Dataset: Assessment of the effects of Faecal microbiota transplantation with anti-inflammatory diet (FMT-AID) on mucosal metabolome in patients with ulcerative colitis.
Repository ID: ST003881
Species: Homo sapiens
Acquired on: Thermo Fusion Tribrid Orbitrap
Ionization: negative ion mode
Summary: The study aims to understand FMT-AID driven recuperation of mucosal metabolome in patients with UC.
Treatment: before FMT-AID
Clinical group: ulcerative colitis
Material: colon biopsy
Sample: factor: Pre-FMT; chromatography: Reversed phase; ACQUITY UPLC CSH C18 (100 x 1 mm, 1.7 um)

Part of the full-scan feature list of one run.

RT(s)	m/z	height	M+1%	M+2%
308	318.113	2.0e4	-	-
308	406.162	2.0e4	-	-
308	562.227	1.2e4	-	-
308	597.337	1.2e4	-	-
308	258.146	1.1e4	-	-
308	318.167	9.5e3	-	-
308	299.919	8.4e3	-	-
308	369.861	7.8e3	-	-
308	150.982	7.4e3	-	-
308	237.908	6.8e3	-	-
310	288.157	1.1e5	13	-
310	251.104	7.1e4	-	-
310	91.013	4.8e4	-	-
310	392.158	1.9e4	-	-
310	483.219	1.8e4	-	-
310	189.077	1.8e4	-	-
310	326.136	1.4e4	-	-
310	162.934	1.0e4	-	-
310	137.035	8.3e3	-	-
310	211.098	7.2e3	-	-
312	628.070	1.1e5	21	-
312	239.903	9.9e4	-	-
312	583.274	6.6e4	29	-
312	199.025	3.4e4	-	-
312	485.310	2.9e4	-	-
312	619.249	2.8e4	-	-
312	91.006	2.6e4	-	-
312	354.131	2.6e4	-	-
312	414.200	1.9e4	-	-
312	275.880	1.7e4	-	-
312	278.115	1.6e4	-	-
312	332.129	1.5e4	-	-
312	446.906	1.4e4	-	-
312	440.889	1.3e4	-	-
312	416.179	1.2e4	-	-
312	650.052	1.2e4	-	-
312	149.028	1.2e4	-	-
312	449.179	1.1e4	-	-
312	264.013	1.1e4	-	-
312	190.888	9.8e3	-	-
312	151.023	9.1e3	-	-
312	115.021	8.5e3	-	-
312	148.939	7.6e3	-	-
313	176.039	7.2e4	-	-
313	296.125	6.0e4	-	-
313	373.173	3.7e4	-	-
313	378.919	3.2e4	-	-
313	316.948	2.6e4	-	-
313	315.168	1.6e4	-	-
313	342.167	1.5e4	-	-
313	645.285	1.3e4	-	-
313	225.113	9.6e3	-	-
313	212.998	8.9e3	-	-
313	277.877	7.9e3	-	-
313	286.970	7.4e3	-	-
315	364.153	6.0e4	-	-
315	482.216	3.7e4	-	-
315	335.136	2.5e4	-	-
315	298.177	2.1e4	-	-
315	247.014	1.9e4	-	-
315	308.125	1.8e4	-	-
315	284.991	1.6e4	-	-
315	385.874	9.8e3	-	-
315	612.121	9.7e3	-	-
315	384.936	9.1e3	-	-
315	174.961	7.6e3	-	-
317	185.043	7.0e4	-	-
317	316.152	4.1e4	-	-
317	458.226	2.6e4	-	-
317	324.193	2.4e4	-	-
317	251.114	2.1e4	-	-
317	403.184	2.0e4	-	-
317	202.033	1.9e4	-	-
317	395.157	1.5e4	-	-
317	365.147	1.1e4	-	-
317	101.941	1.0e4	-	-
317	610.092	8.2e3	-	-
317	262.912	7.4e3	-	-
319	221.093	4.2e4	-	-
319	328.152	2.1e4	-	-
319	245.114	2.0e4	-	-
319	598.332	1.8e4	-	-
319	356.145	1.5e4	-	-
319	610.060	1.3e4	-	-
319	402.200	8.6e3	-	-
321	346.162	7.1e4	13	-
321	91.013	4.3e4	-	-
321	355.199	1.8e4	-	-
321	167.032	1.7e4	-	-
321	360.142	1.2e4	-	-
321	138.980	1.2e4	-	-
321	537.003	1.1e4	-	-
321	175.061	1.0e4	-	-
321	160.893	8.8e3	-	-
321	379.050	8.8e3	-	-
321	169.051	8.3e3	-	-
322	261.041	3.7e4	-	-
322	495.258	3.0e4	-	-
322	194.906	2.5e4	-	-
322	469.015	2.1e4	-	-
322	229.156	1.9e4	-	-
322	612.348	1.7e4	-	-
322	670.306	1.7e4	-	-
322	330.204	1.7e4	-	-
322	338.136	1.6e4	-	-
322	356.183	1.6e4	-	-
322	399.171	1.5e4	-	-
322	154.975	1.1e4	-	-
322	132.012	9.3e3	-	-
322	248.078	7.3e3	-	-
324	298.141	1.0e5	14	-
324	394.011	7.2e4	-	-
324	348.005	6.1e4	-	-
324	401.028	5.3e4	-	-
324	393.178	4.2e4	-	-
324	351.013	3.5e4	-	-
324	235.109	3.4e4	-	-
324	407.045	3.1e4	-	-
324	238.913	3.1e4	-	-
324	91.002	3.0e4	-	-
324	443.993	2.6e4	-	-
324	387.189	2.4e4	-	-
324	461.998	2.2e4	-	-
324	470.669	2.0e4	-	-
324	329.029	1.6e4	-	-
324	329.183	1.4e4	-	-
324	359.194	1.0e4	-	-
324	419.001	1.0e4	-	-
324	336.157	8.7e3	-	-
324	237.917	7.4e3	-	-
324	184.993	7.2e3	-	-
326	118.927	3.6e4	-	-
326	456.210	3.1e4	-	-
326	572.269	1.6e4	-	-
326	678.347	1.5e4	-	-
326	506.201	1.5e4	-	-
326	258.146	1.5e4	-	-
326	392.158	1.4e4	-	-
326	113.061	8.6e3	-	-
328	464.215	9.6e4	19	-
328	497.189	7.5e4	22	-
328	583.360	4.4e4	-	-
328	90.994	4.2e4	-	-
328	277.065	3.4e4	-	-
328	324.037	2.7e4	-	-
328	602.279	1.9e4	-	-
328	278.115	1.2e4	-	-
328	601.357	1.2e4	-	-
328	385.210	1.2e4	-	-
328	366.167	1.0e4	-	-
328	103.003	9.2e3	-	-
328	116.932	6.9e3	-	-
329	272.162	7.1e4	12	-
329	513.341	4.2e4	25	-
329	295.128	3.7e4	-	-
329	328.188	3.6e4	-	-
329	341.183	1.5e4	-	-
329	513.268	1.2e4	-	-
331	400.198	1.2e5	22	-
331	541.299	6.6e4	24	-
331	732.289	6.0e4	-	-
331	259.076	5.3e4	-	-
331	257.984	3.2e4	-	-
331	331.061	2.7e4	-	-
331	393.142	2.5e4	-	-
331	230.965	2.4e4	-	-
331	468.319	2.2e4	-	-
331	576.232	1.2e4	-	-
331	275.919	1.0e4	-	-
333	302.136	3.7e4	-	-
333	219.051	3.6e4	-	-
333	295.140	2.8e4	-	-
333	293.115	2.2e4	-	-
333	125.024	1.2e4	-	-
333	219.087	1.1e4	-	-
333	238.997	9.3e3	-	-
335	330.167	4.2e4	-	-
335	279.099	4.2e4	-	-
335	249.038	3.9e4	-	-
335	127.040	2.2e4	-	-
335	196.985	2.1e4	-	-
335	208.062	2.1e4	-	-
335	374.157	1.8e4	-	-
335	366.131	1.5e4	-	-
335	184.062	1.1e4	-	-
335	442.231	1.0e4	-	-
335	305.018	7.3e3	-	-
337	667.093	1.1e5	23	-
337	302.172	6.9e4	-	-
337	161.082	2.3e4	-	-
337	565.048	2.2e4	-	-
337	304.050	1.7e4	-	-
337	399.189	1.3e4	-	-
337	369.215	1.3e4	-	-
337	538.300	1.2e4	-	-
337	248.900	1.1e4	-	-
337	369.861	9.0e3	-	-
337	588.075	7.1e3	-	-
338	142.051	5.1e4	-	-
338	523.216	2.7e4	-	-
338	320.012	2.5e4	-	-
338	515.320	2.2e4	-	-
338	388.173	1.7e4	-	-
338	326.030	1.7e4	-	-
338	312.193	1.6e4	-	-
338	429.211	1.1e4	-	-
338	450.200	1.0e4	-	-
338	516.243	9.8e3	-	-
338	466.052	8.5e3	-	-
338	127.004	7.3e3	-	-
340	275.032	5.4e4	-	-
340	148.044	2.6e4	-	-
340	289.980	2.2e4	-	-
340	427.220	1.7e4	-	-
340	689.075	1.6e4	-	-
340	626.364	1.3e4	-	-
340	393.178	1.1e4	-	-
340	602.352	1.0e4	-	-
342	229.156	6.2e4	-	-
342	291.099	4.7e4	-	-
342	428.288	3.1e4	-	-
342	359.194	2.6e4	-	-
342	298.177	2.5e4	-	-
342	192.030	2.4e4	-	-
342	490.231	1.6e4	-	-
342	461.189	1.4e4	-	-
342	526.300	1.2e4	-	-
342	529.263	1.2e4	-	-
342	430.231	1.0e4	-	-
342	226.928	9.3e3	-	-
342	329.183	8.5e3	-	-
342	352.149	8.4e3	-	-
342	478.067	8.0e3	-	-
342	163.941	6.9e3	-	-
344	314.172	5.3e4	-	-
344	431.179	2.0e4	-	-
344	360.178	1.7e4	-	-
344	426.561	1.4e4	-	-
344	446.574	1.2e4	-	-
344	236.927	1.0e4	-	-
344	227.894	7.8e3	-	-
344	240.903	7.1e3	-	-
345	284.162	6.0e4	14	-
345	91.013	4.7e4	-	-
345	322.141	3.5e4	-	-
345	508.205	2.8e4	-	-
345	381.215	2.3e4	-	-
345	708.394	2.1e4	-	-
345	649.082	1.8e4	-	-
345	686.301	1.4e4	-	-
345	460.108	1.4e4	-	-
345	518.210	1.3e4	-	-
345	252.904	7.7e3	-	-
345	187.061	6.8e3	-	-
347	158.082	1.0e5	-	-
347	190.051	7.3e4	-	-
347	292.130	6.1e4	-	-
347	590.280	3.3e4	-	-
347	561.268	2.4e4	-	-
347	366.215	2.0e4	-	-
347	128.017	2.0e4	-	-
347	176.960	1.6e4	-	-
347	253.047	1.5e4	-	-
347	376.086	1.0e4	-	-
347	457.047	9.8e3	-	-
347	116.942	9.0e3	-	-
347	220.062	8.1e3	-	-
349	204.030	8.6e4	-	-
349	160.040	6.9e4	-	-
349	380.147	4.1e4	-	-
349	177.040	1.9e4	-	-
349	206.045	1.4e4	-	-
349	197.902	9.4e3	-	-
349	187.942	9.3e3	-	-
349	343.199	8.0e3	-	-
351	446.072	3.4e4	-	-
351	584.378	2.3e4	-	-
351	500.237	1.2e4	-	-
351	394.139	9.8e3	-	-
351	445.194	9.7e3	-	-
351	90.997	9.4e3	-	-
351	132.012	8.0e3	-	-
353	350.136	4.5e4	-	-
353	328.188	2.9e4	-	-
353	577.263	2.8e4	-	-
353	624.264	2.2e4	-	-
353	371.901	2.0e4	-	-
353	279.099	1.9e4	-	-
353	403.220	1.6e4	-	-
353	412.220	1.1e4	-	-
353	174.961	8.7e3	-	-
353	394.125	7.2e3	-	-
353	421.884	7.1e3	-	-
354	681.285	1.1e5	27	-
354	202.018	3.9e4	-	-
354	684.304	3.6e4	-	-
354	357.215	3.2e4	-	-
354	484.203	3.0e4	-	-
354	373.209	1.9e4	-	-
354	458.226	1.7e4	-	-
354	476.558	1.2e4	-	-
354	466.085	1.2e4	-	-
354	344.183	1.1e4	-	-
356	515.284	1.2e5	25	-
356	410.157	7.6e4	-	-
356	656.363	1.8e4	-	-
356	545.258	1.4e4	-	-
356	155.035	9.2e3	-	-
356	169.051	9.1e3	-	-
356	112.004	8.7e3	-	-
356	348.157	7.4e3	-	-
358	91.013	4.7e4	-	-
358	648.300	4.7e4	28	-
358	342.167	2.9e4	-	-
358	327.953	2.2e4	-	-
358	522.184	1.5e4	-	-
358	664.295	1.0e4	-	-
358	100.004	7.9e3	-	-
360	701.421	6.8e4	35	-
360	182.046	5.8e4	-	-
360	402.179	4.6e4	24	-
360	465.583	3.2e4	-	-
360	661.319	2.9e4	59	-
360	575.305	2.7e4	-	-
360	343.083	2.5e4	-	-
360	349.099	2.4e4	-	-
360	328.152	2.3e4	-	-
360	250.033	2.2e4	-	-
360	324.193	2.0e4	-	-
360	336.120	1.6e4	-	-
360	601.336	1.2e4	-	-
360	401.204	1.0e4	-	-
360	90.996	9.9e3	-	-
360	159.103	7.9e3	-	-
360	115.021	7.5e3	-	-
360	208.935	7.2e3	-	-
362	527.284	1.4e4	-	-
362	193.952	1.0e4	-	-
362	142.929	8.5e3	-	-
362	427.220	7.8e3	-	-
363	660.275	3.7e4	-	-
363	735.333	2.4e4	-	-
363	355.199	2.0e4	-	-
363	215.083	1.9e4	-	-
363	485.563	1.6e4	-	-
363	139.040	8.4e3	-	-
363	333.544	7.8e3	-	-
363	254.939	7.6e3	-	-
365	91.013	4.6e4	-	-
365	180.030	2.1e4	-	-
365	307.891	1.8e4	-	-
365	428.288	1.4e4	-	-
365	502.216	1.2e4	-	-
365	268.869	1.0e4	-	-
365	112.988	1.0e4	-	-
365	497.569	9.8e3	-	-
365	718.290	9.8e3	-	-
365	174.960	7.9e3	-	-
365	130.929	7.2e3	-	-
367	529.263	3.1e4	-	-
367	603.313	1.9e4	-	-
367	394.162	1.5e4	-	-
367	219.952	1.5e4	-	-
367	174.951	1.5e4	-	-
367	603.253	1.5e4	-	-
367	272.967	1.4e4	-	-
367	746.285	1.4e4	-	-
367	446.205	1.2e4	-	-
367	490.073	8.3e3	-	-
367	412.221	7.6e3	-	-
367	240.903	7.3e3	-	-
367	294.954	7.2e3	-	-
367	156.895	7.0e3	-	-
367	330.066	6.9e3	-	-
369	477.566	2.4e4	-	-
369	613.332	2.4e4	-	-
369	211.061	1.7e4	-	-
369	385.210	1.3e4	-	-
369	288.053	1.0e4	-	-
369	456.247	8.8e3	-	-
369	225.113	8.5e3	-	-
369	237.908	8.3e3	-	-
370	184.916	2.8e4	-	-
370	375.878	1.4e4	-	-
370	387.225	1.3e4	-	-
370	472.242	1.3e4	-	-
370	173.539	1.2e4	-	-
370	398.205	1.1e4	-	-
370	469.591	9.7e3	-	-
370	452.923	8.1e3	-	-
370	421.884	7.8e3	-	-
370	326.904	7.4e3	-	-
370	135.902	6.8e3	-	-
372	428.215	1.7e4	-	-
372	344.219	1.6e4	-	-
372	399.189	1.3e4	-	-
372	627.122	1.3e4	-	-
372	364.152	1.2e4	-	-
372	178.051	1.0e4	-	-
372	415.220	9.6e3	-	-
